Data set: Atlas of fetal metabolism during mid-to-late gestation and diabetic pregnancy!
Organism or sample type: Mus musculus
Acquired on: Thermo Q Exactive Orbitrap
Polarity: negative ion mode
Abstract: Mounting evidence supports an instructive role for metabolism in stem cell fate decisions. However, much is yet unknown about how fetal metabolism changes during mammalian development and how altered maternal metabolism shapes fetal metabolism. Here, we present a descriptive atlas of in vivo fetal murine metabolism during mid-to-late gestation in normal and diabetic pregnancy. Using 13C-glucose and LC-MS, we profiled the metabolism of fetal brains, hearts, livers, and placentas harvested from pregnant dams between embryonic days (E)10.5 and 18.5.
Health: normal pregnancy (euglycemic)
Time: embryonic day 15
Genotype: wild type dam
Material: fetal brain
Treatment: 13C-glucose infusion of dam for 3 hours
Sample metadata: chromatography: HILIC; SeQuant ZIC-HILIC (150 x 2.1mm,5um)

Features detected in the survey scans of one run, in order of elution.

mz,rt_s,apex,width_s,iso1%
768.737,995,3.6e4,17,-
440.885,995,3.4e4,24,-
165.972,995,3.3e4,17,-
810.727,995,3.3e4,17,-
704.763,995,3.3e4,20,-
144.954,995,3.1e4,48,-
140.959,995,3.0e4,21,-
651.780,995,2.9e4,13,-
864.713,995,2.8e4,13,-
293.919,995,2.7e4,27,-
874.700,995,2.2e4,13,-
674.265,995,2.1e4,14,-
99.005,995,2.0e4,20,-
117.054,995,1.8e4,34,-
100.997,998,2.0e5,14,-
840.698,998,1.6e5,14,-
200.956,998,1.3e5,66,-
734.733,998,1.2e5,14,-
134.984,998,1.1e5,70,-
100.987,998,1.0e5,27,-
726.746,998,9.8e4,14,-
567.800,998,9.6e4,17,-
182.898,998,9.1e4,101,-
587.796,998,8.9e4,17,27
946.662,998,8.6e4,17,-
461.836,998,7.1e4,17,-
746.745,998,6.9e4,17,-
237.932,998,6.6e4,31,-
640.776,998,6.3e4,14,36
100.970,998,5.8e4,21,-
246.942,998,5.2e4,24,-
143.031,998,5.1e4,24,-
147.962,998,5.0e4,24,-
253.927,998,3.6e4,27,-
166.933,998,3.5e4,17,-
670.758,998,3.5e4,20,-
409.356,998,2.9e4,20,-
84.989,998,2.8e4,28,-
757.746,998,2.5e4,17,-
99.041,998,2.4e4,24,-
